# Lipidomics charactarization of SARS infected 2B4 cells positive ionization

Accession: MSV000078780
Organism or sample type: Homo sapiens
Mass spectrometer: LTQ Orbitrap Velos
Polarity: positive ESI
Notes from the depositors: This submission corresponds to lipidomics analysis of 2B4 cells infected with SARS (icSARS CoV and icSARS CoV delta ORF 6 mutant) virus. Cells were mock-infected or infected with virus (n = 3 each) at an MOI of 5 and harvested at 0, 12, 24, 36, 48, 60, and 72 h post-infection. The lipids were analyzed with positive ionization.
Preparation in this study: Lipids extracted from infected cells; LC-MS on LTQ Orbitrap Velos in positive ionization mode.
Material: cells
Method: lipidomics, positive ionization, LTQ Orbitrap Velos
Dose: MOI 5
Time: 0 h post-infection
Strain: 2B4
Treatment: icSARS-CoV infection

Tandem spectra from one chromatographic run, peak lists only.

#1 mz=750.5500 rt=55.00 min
(184.022 78) (185.019 21) (186.012 7) (359.238 8) (361.246 17) (364.237 100) (365.242 7) (371.015 29) (372.010 11) (387.279 46) (390.268 61) (392.290 27) (609.577 15) (626.628 16) (707.525 6) (732.588 32)

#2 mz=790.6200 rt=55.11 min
(184.011 100) (184.975 12) (605.581 57) (649.558 8)

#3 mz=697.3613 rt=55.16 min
(305.288 16) (323.287 100) (339.979 28) (573.624 7) (585.398 4) (599.587 6) (623.495 12) (641.505 61) (679.516 96) (680.355 85)

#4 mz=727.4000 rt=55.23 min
(333.331 35) (334.350 12) (339.930 17) (342.061 21) (351.353 100) (352.387 46) (353.370 73) (363.288 15) (364.306 66) (365.277 37) (366.260 9) (391.381 9) (586.665 16) (629.678 7) (668.589 59) (671.544 17) (709.853 81) (710.523 75)

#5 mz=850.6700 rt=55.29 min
(184.012 21) (651.547 8) (709.650 100) (790.655 5) (791.630 4)

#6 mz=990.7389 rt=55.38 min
(525.521 14) (605.696 20) (648.714 22) (663.840 14) (691.849 19) (771.617 19) (772.675 29) (795.667 16) (810.820 23) (854.734 21) (908.561 22) (913.869 15) (930.704 24) (955.328 24) (972.058 13) (972.897 100) (973.675 18) (979.634 39)

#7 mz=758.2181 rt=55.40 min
(91.057 4) (149.044 45) (167.055 14) (184.073 100) (221.083 31) (225.042 23) (239.094 17) (281.050 55) (285.009 14) (299.060 91) (341.016 29) (344.975 20) (355.068 30) (359.027 66) (415.035 38) (429.088 9) (475.004 4)

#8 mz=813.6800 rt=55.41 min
(184.007 100) (628.549 27) (651.678 17) (753.595 5) (754.571 5) (795.683 25)

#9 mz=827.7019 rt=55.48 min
(184.036 100) (185.041 5) (627.621 3) (628.588 30) (685.704 5) (686.653 34) (809.747 18)

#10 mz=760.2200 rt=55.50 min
(184.058 100) (281.022 18) (282.029 8) (283.028 10) (429.094 7) (430.112 5) (431.110 10) (503.110 8) (504.154 9) (505.104 22)

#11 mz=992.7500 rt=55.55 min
(385.382 16) (432.307 13) (460.236 14) (543.492 18) (603.475 26) (605.594 18) (650.584 23) (663.772 18) (668.815 37) (690.593 17) (711.641 14) (774.614 12) (809.731 15) (810.727 13) (856.609 100) (939.919 13) (974.878 80) (975.823 91)

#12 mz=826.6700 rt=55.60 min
(184.014 74) (627.567 69) (683.718 5) (684.654 9) (685.639 100) (767.569 5)

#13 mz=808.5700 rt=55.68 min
(184.066 60) (294.313 4) (389.319 14) (392.299 100) (392.916 5) (417.370 55) (420.320 43) (421.301 6) (446.378 20) (537.585 4) (623.544 4) (625.588 12) (628.666 35) (646.610 14) (667.649 66) (749.574 67) (750.694 4) (790.629 30)

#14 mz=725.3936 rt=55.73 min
(333.359 26) (339.991 18) (351.344 100) (361.273 13) (362.266 20) (364.261 64) (365.260 48) (627.622 4) (666.554 22) (669.547 13) (682.597 5) (707.802 40) (708.455 40)

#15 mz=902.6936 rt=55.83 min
(184.023 100) (592.589 10) (603.517 6) (782.592 6) (843.712 4) (884.835 4) (885.910 5) (902.686 18)

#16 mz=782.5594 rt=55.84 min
(184.064 44) (363.287 8) (390.313 4) (391.348 15) (392.313 35) (393.303 6) (420.344 33) (421.320 4) (599.560 18) (602.646 10) (620.653 4) (627.602 4) (641.650 28) (723.539 100) (724.232 4) (764.648 12)

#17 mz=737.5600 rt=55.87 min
(184.012 63) (185.021 26) (186.024 22) (245.264 5) (263.297 31) (379.394 10) (381.339 6) (388.298 5) (475.274 18) (591.609 99) (601.593 11) (613.582 100) (639.611 12) (663.591 17) (681.587 12) (702.691 34) (719.716 38) (720.663 34)

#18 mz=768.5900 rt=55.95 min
(184.029 22) (627.571 100) (709.540 16) (725.512 4)

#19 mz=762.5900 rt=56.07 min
(183.999 100) (184.986 18) (185.980 7) (577.526 17)

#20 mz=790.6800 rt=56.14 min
(184.014 100) (185.009 13) (605.580 21) (649.529 5) (772.704 6)

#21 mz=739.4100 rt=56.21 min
(265.263 7) (303.295 4) (339.968 18) (347.328 29) (365.333 100) (378.265 10) (379.291 8) (475.269 4) (598.563 4) (603.617 8) (680.546 3) (683.616 4) (721.706 10) (722.402 39)

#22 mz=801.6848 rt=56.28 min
(183.991 100) (184.983 11) (661.595 5) (759.556 5) (783.717 5) (784.687 15)

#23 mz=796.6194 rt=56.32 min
(184.000 100) (184.997 3) (392.266 13) (405.313 6) (459.285 3) (523.547 6) (613.523 4) (616.635 41) (618.633 5) (634.600 20) (655.588 70) (656.270 3) (736.581 6) (737.564 68) (753.542 7) (778.592 5) (779.556 3)

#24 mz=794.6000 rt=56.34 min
(184.054 100) (185.074 4) (434.363 6) (523.517 4) (614.684 5) (653.589 88) (654.382 4) (670.711 6) (735.600 40)

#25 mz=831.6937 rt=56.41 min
(184.034 100) (185.025 3) (669.688 17) (705.540 4) (772.590 4) (773.574 4) (787.667 4) (788.634 4) (813.712 33)

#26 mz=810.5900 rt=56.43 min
(183.993 70) (184.960 3) (390.258 12) (420.303 8) (421.318 14) (422.307 6) (537.576 4) (625.540 18) (627.544 14) (629.675 3) (630.644 43) (632.723 4) (648.670 18) (669.621 55) (750.578 19) (751.554 100) (752.688 5) (792.644 9)

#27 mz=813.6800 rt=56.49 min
(184.008 100) (627.552 4) (628.570 45) (715.675 4) (753.641 15) (754.629 11) (795.715 21)

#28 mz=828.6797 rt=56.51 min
(184.005 100) (184.925 6) (629.586 15) (666.667 11) (687.660 7) (769.587 5) (810.716 4) (828.689 6)

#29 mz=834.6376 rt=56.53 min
(184.020 5) (361.250 13) (474.361 100) (474.965 4) (693.645 5) (816.675 12)

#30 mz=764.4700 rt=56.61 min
(146.981 4) (184.072 100) (185.076 20) (186.077 13) (640.596 15)
